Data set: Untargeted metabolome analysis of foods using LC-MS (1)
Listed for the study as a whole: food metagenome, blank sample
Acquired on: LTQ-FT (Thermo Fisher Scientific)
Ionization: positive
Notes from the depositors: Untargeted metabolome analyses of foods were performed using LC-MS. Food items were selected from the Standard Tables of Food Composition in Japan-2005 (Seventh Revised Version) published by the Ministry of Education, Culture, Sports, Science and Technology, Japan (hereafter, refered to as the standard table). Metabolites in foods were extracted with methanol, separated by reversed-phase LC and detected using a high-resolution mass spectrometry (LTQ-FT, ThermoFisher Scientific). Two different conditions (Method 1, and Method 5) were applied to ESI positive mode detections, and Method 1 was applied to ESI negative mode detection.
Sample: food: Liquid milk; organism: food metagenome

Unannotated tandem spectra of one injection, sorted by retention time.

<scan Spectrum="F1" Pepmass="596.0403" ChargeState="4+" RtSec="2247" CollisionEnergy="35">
<MZ>587.762 613.688 651.556 689.467 713.159 760.069 1990.621 1993.487 1995.431 1999.163</MZ>
<int>16 4 5 24 100 7 4 11 15 3</int>
</scan>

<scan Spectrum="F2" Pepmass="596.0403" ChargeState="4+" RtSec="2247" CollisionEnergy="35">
<MZ>577.319 587.961 613.663 651.783 689.535 707.331 713.283 760.091 1916.666 1989.712</MZ>
<int>4 16 3 6 27 2 100 5 5 2</int>
</scan>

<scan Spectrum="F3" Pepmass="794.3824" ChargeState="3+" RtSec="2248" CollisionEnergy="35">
<MZ>713.080 919.840 920.688 976.563 977.343 1033.002 1033.755 1068.930 1069.673 1995.940</MZ>
<int>53 100 26 43 74 34 56 76 25 40</int>
</scan>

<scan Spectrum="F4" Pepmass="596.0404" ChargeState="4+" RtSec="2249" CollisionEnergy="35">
<MZ>246.067 567.959 577.183 587.855 613.743 651.815 689.398 713.070 760.101 1987.597</MZ>
<int>3 2 3 10 3 7 27 100 8 4</int>
</scan>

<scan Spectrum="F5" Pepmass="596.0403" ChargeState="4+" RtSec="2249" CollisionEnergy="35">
<MZ>246.029 577.164 585.506 587.806 613.628 651.615 689.356 713.042 756.705 760.149</MZ>
<int>3 4 3 12 6 7 26 100 4 8</int>
</scan>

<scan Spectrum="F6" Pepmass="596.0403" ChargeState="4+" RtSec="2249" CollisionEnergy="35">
<MZ>246.001 583.659 587.934 651.866 689.475 713.196 759.961 760.569 1975.246 1998.095</MZ>
<int>2 3 17 6 25 100 5 3 18 4</int>
</scan>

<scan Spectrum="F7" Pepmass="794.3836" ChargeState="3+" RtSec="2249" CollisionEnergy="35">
<MZ>713.148 919.888 976.513 977.364 1033.441 1068.921 1069.735 1989.440 1995.112 1998.448</MZ>
<int>39 100 59 65 90 71 29 36 44 58</int>
</scan>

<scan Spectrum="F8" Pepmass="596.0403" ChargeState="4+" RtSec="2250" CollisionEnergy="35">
<MZ>246.027 577.351 587.951 651.649 689.407 690.236 713.005 713.695 760.121 1998.003</MZ>
<int>5 8 24 8 31 8 100 60 13 5</int>
</scan>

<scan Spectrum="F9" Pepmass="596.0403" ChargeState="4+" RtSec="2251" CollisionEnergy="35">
<MZ>246.130 577.469 587.949 651.676 689.415 690.306 713.228 756.942 759.945 760.664</MZ>
<int>3 2 11 6 19 2 100 3 5 3</int>
</scan>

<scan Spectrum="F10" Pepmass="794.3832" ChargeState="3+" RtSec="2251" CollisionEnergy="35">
<MZ>713.130 919.831 920.669 968.661 976.839 977.643 1033.380 1034.164 1068.844 1069.613</MZ>
<int>44 82 20 15 100 30 55 21 65 27</int>
</scan>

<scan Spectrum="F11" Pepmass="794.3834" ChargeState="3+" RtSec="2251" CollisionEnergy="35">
<MZ>782.924 919.776 920.521 976.855 1032.946 1033.688 1060.329 1068.641 1069.393 1971.204</MZ>
<int>17 77 18 100 26 50 17 37 49 20</int>
</scan>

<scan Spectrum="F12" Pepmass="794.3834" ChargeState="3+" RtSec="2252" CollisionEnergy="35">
<MZ>713.119 919.811 920.501 976.786 977.659 1033.292 1034.363 1068.972 1069.863 1997.949</MZ>
<int>26 79 28 100 42 81 28 78 29 39</int>
</scan>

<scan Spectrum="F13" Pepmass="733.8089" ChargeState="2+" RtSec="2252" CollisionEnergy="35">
<MZ>395.288 634.123 676.047 685.073 891.383 974.384 1020.530 1121.600 1266.505 1267.596</MZ>
<int>39 31 28 63 40 42 23 28 100 24</int>
</scan>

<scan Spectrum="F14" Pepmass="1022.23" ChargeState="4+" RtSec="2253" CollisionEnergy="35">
<MZ>950.939 975.738 1234.953 1261.474 1267.595 1300.631 1961.938</MZ>
<int>11 3 11 2 100 4 4</int>
</scan>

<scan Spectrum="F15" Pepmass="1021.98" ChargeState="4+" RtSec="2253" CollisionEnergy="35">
<MZ>950.995 1234.866 1261.525 1267.498 1300.690 1934.296 1949.108 1952.224 1981.432 1997.422</MZ>
<int>9 10 3 100 3 3 5 5 2 6</int>
</scan>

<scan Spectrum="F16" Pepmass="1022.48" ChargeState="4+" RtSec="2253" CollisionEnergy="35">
<MZ>951.030 975.970 1234.792 1267.811 1300.857 1947.291 1960.763 1979.730 1998.960 1999.996</MZ>
<int>13 6 6 100 4 6 3 6 3 6</int>
</scan>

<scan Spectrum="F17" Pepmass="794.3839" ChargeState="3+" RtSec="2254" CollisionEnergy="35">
<MZ>713.174 756.753 919.543 920.227 976.592 977.244 1033.018 1033.786 1068.909 1908.581</MZ>
<int>43 15 56 46 54 57 43 43 100 15</int>
</scan>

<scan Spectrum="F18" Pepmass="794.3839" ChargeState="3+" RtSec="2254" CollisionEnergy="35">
<MZ>712.886 919.807 920.743 976.775 977.543 1033.310 1068.517 1069.408 1949.180 1999.484</MZ>
<int>33 100 35 83 44 65 30 56 32 23</int>
</scan>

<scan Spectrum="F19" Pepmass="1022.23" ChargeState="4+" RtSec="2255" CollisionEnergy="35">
<MZ>951.027 975.747 1235.084 1261.670 1267.578 1300.467</MZ>
<int>8 3 11 4 100 2</int>
</scan>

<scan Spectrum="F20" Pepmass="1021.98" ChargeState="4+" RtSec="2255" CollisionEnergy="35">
<MZ>950.909 975.839 1234.865 1261.624 1267.498 1268.280 1300.396 1936.899 1942.140 1988.800</MZ>
<int>11 4 8 4 100 3 4 3 3 5</int>
</scan>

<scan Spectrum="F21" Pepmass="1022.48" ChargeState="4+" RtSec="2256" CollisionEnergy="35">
<MZ>951.103 976.010 1163.930 1235.040 1267.109 1267.749 1300.805 1903.641 1982.052 1999.808</MZ>
<int>11 5 2 9 7 100 3 2 4 5</int>
</scan>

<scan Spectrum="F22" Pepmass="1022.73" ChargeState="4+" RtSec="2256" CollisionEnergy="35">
<MZ>951.253 975.978 1235.446 1267.251 1267.948 1300.827 1957.889 1978.659 1981.082 1983.966</MZ>
<int>12 5 8 3 100 4 7 3 4 3</int>
</scan>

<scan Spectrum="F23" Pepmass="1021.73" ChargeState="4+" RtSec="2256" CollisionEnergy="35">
<MZ>950.854 975.468 1234.624 1267.334 1300.452 1935.649 1951.622 1987.004 1990.503 1996.689</MZ>
<int>10 7 9 100 8 10 8 5 6 5</int>
</scan>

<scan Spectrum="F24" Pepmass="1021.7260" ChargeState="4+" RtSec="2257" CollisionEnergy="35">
<MZ>951.016 975.764 1234.935 1267.568 1300.620 1922.015 1987.320</MZ>
<int>11 4 9 100 4 2 4</int>
</scan>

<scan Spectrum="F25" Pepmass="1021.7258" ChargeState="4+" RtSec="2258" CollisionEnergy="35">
<MZ>951.108 975.902 1235.032 1261.891 1267.728 1300.690 1951.389 1955.865</MZ>
<int>12 5 10 3 100 3 2 2</int>
</scan>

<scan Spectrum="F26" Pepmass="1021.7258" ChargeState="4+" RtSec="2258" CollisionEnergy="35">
<MZ>950.940 975.734 1234.800 1261.401 1267.440 1300.480 1941.399 1948.456 1995.816 1997.447</MZ>
<int>9 4 11 2 100 3 2 3 5 3</int>
</scan>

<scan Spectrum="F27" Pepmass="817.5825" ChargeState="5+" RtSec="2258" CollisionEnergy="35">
<MZ>761.098 926.530 946.867 951.090 952.837 975.851 1934.785</MZ>
<int>2 7 3 100 2 9 3</int>
</scan>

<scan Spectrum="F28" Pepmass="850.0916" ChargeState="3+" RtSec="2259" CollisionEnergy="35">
<MZ>626.946 675.880 676.621 725.603 811.889 817.785 966.871 1015.859 1198.717 1199.722</MZ>
<int>12 13 9 10 20 100 10 17 13 11</int>
</scan>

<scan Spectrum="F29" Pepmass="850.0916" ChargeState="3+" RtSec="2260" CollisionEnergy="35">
<MZ>627.027 675.884 676.606 807.711 811.838 817.817 1016.172 1198.721 1199.782 1983.275</MZ>
<int>12 19 8 9 27 100 17 15 8 12</int>
</scan>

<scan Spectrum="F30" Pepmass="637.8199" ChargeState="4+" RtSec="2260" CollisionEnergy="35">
<MZ>605.076 609.612 613.873 627.211 629.352 676.136 677.148 775.202 807.771 808.418</MZ>
<int>7 44 100 9 10 10 6 5 9 7</int>
</scan>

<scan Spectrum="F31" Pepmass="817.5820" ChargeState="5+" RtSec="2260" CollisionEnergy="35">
<MZ>761.009 926.686 946.581 951.061 952.185 975.750 1164.019 1891.125 1941.255 1992.338</MZ>
<int>3 7 3 100 4 5 2 6 2 14</int>
</scan>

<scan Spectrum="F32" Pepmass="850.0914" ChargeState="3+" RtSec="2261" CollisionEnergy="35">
<MZ>626.961 676.115 811.654 817.665 966.833 1015.725 1198.553 1252.657 1956.053 1994.708</MZ>
<int>16 33 32 100 10 17 18 11 10 61</int>
</scan>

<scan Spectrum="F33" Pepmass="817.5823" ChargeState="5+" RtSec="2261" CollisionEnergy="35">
<MZ>760.831 780.810 926.383 946.673 951.010 952.256 975.777 1959.817 1965.440 1984.828</MZ>
<int>4 6 4 3 100 3 8 6 7 4</int>
</scan>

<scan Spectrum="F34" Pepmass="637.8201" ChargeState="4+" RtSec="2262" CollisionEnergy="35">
<MZ>600.213 604.865 609.447 613.764 627.154 629.293 676.130 782.170 807.857 1936.827</MZ>
<int>4 8 49 100 8 4 11 7 16 6</int>
</scan>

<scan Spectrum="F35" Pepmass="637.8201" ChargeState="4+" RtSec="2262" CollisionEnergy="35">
<MZ>605.342 609.465 613.772 627.079 629.346 676.162 782.167 807.778 1966.212 1997.735</MZ>
<int>11 41 100 7 6 12 8 14 10 6</int>
</scan>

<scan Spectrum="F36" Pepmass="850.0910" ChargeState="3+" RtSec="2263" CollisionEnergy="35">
<MZ>626.931 676.179 771.833 811.899 817.837 1015.767 1198.839 1966.022 1987.098 1988.237</MZ>
<int>14 25 16 28 100 17 13 16 11 11</int>
</scan>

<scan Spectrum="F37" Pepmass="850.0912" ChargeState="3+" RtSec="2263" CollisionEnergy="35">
<MZ>627.100 676.479 811.577 812.188 817.849 818.527 1015.759 1198.726 1984.994 1997.085</MZ>
<int>20 29 18 20 100 18 20 19 24 19</int>
</scan>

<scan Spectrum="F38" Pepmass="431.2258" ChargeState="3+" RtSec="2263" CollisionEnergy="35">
<MZ>404.463 410.142 413.547 419.530 498.573 563.287 563.990 572.018 580.811 629.056</MZ>
<int>10 3 3 52 11 12 3 100 5 6</int>
</scan>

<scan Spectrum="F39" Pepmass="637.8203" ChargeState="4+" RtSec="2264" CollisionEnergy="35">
<MZ>605.144 609.255 609.859 613.740 627.013 676.092 807.753 837.871 1982.514 1995.367</MZ>
<int>15 42 13 100 8 11 13 7 7 8</int>
</scan>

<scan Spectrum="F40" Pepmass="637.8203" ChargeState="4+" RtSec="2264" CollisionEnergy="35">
<MZ>605.089 609.463 613.777 627.046 629.186 676.085 725.800 775.524 782.200 808.027</MZ>
<int>12 41 100 9 6 10 5 5 5 8</int>
</scan>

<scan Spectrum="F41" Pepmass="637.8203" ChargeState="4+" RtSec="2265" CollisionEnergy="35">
<MZ>604.914 609.307 613.684 627.185 676.121 775.128 807.868 1897.338 1973.318 1995.263</MZ>
<int>9 66 100 10 15 9 17 11 14 11</int>
</scan>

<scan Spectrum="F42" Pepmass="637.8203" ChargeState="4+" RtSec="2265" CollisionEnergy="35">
<MZ>605.233 609.397 613.792 627.181 629.370 771.604 782.093 807.663 1951.857 1995.841</MZ>
<int>7 31 100 7 8 5 6 14 8 6</int>
</scan>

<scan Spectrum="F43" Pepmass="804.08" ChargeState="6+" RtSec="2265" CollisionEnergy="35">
<MZ>543.880 649.922 789.458 923.362 940.759 957.748 1052.082 1923.522 1958.446 1964.063</MZ>
<int>48 17 17 100 27 43 58 26 98 28</int>
</scan>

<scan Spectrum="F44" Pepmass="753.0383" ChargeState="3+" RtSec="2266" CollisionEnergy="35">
<MZ>681.879 687.813 714.722 720.112 720.783 739.936 740.683 789.688 846.204 901.561</MZ>
<int>7 10 13 9 100 10 11 8 6 6</int>
</scan>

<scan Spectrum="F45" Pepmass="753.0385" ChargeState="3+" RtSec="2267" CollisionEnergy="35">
<MZ>687.747 690.924 714.841 720.685 739.922 740.661 967.431 1022.816 1950.982 1995.305</MZ>
<int>11 9 11 100 8 12 8 8 11 8</int>
</scan>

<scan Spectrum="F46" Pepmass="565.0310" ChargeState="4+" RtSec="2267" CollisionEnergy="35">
<MZ>461.248 493.912 526.870 680.403 681.492 691.178 740.195 741.060 779.414 1999.797</MZ>
<int>5 77 6 26 9 12 100 13 13 8</int>
</scan>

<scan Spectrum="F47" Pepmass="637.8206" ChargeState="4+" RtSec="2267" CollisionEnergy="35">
<MZ>604.940 609.368 613.724 627.090 676.152 739.815 771.782 775.104 807.872 1998.086</MZ>
<int>7 51 100 11 10 6 7 7 14 9</int>
</scan>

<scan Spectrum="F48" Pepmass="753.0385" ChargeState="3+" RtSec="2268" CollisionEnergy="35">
<MZ>681.917 687.680 691.214 714.733 720.423 721.078 740.195 741.221 901.655 967.248</MZ>
<int>15 16 12 18 93 100 20 9 9 13</int>
</scan>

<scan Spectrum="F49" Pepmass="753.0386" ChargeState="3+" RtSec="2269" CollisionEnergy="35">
<MZ>687.719 691.278 714.706 720.116 720.756 740.207 789.637 846.217 967.318 1982.103</MZ>
<int>7 8 11 9 100 19 10 8 8 7</int>
</scan>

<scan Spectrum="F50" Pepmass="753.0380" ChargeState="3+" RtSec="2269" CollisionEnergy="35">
<MZ>681.743 687.705 714.665 720.576 740.233 789.551 846.179 967.326 1022.749 1983.140</MZ>
<int>6 12 7 100 13 6 9 7 6 11</int>
</scan>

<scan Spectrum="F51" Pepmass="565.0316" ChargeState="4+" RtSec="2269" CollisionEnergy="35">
<MZ>461.256 493.899 680.415 681.411 691.003 691.609 740.179 741.167 779.458 1977.595</MZ>
<int>5 69 27 10 6 7 100 13 14 7</int>
</scan>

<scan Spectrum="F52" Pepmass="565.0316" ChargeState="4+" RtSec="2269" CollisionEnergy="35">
<MZ>461.083 493.909 540.717 680.387 681.397 690.933 740.102 740.982 779.450 780.411</MZ>
<int>7 79 6 27 8 8 100 8 14 6</int>
</scan>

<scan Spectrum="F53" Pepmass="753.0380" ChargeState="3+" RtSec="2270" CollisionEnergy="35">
<MZ>682.193 687.616 714.540 720.223 720.838 740.236 789.664 846.097 901.716 967.325</MZ>
<int>8 8 10 21 100 23 9 7 8 6</int>
</scan>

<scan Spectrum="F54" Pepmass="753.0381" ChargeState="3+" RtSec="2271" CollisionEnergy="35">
<MZ>682.141 687.841 691.113 714.540 720.407 721.014 740.249 967.386 1994.422 1995.606</MZ>
<int>23 15 12 18 100 88 30 13 20 59</int>
</scan>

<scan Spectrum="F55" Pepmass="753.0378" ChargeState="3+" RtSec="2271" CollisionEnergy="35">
<MZ>681.912 687.646 714.670 720.597 740.177 901.636 1890.339 1948.673 1960.572 1979.794</MZ>
<int>10 8 12 100 16 10 45 7 18 9</int>
</scan>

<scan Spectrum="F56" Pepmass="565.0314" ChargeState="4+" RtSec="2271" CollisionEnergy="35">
<MZ>493.891 526.979 680.390 681.424 691.130 740.188 741.079 779.409 780.439 1953.618</MZ>
<int>73 6 27 10 9 100 14 13 5 6</int>
</scan>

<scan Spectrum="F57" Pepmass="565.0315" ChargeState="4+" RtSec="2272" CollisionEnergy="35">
<MZ>493.919 526.884 680.390 681.482 691.171 739.952 740.596 779.422 1937.957 1993.119</MZ>
<int>100 9 37 14 16 100 58 18 7 12</int>
</scan>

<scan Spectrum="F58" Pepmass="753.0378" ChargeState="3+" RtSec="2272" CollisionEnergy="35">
<MZ>681.805 687.838 715.040 720.218 720.847 740.239 741.176 789.616 846.217 967.327</MZ>
<int>7 9 9 11 100 14 7 8 6 7</int>
</scan>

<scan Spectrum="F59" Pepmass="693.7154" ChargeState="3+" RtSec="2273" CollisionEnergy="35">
<MZ>612.579 640.949 644.570 650.426 682.276 683.010 739.682 918.243 1970.439 1989.426</MZ>
<int>21 15 19 100 9 10 14 27 10 11</int>
</scan>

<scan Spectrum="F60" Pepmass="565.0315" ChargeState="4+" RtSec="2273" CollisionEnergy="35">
<MZ>493.869 526.824 680.417 681.550 691.725 740.169 779.402 1892.616 1943.363 1974.311</MZ>
<int>61 5 24 8 7 100 11 14 7 13</int>
</scan>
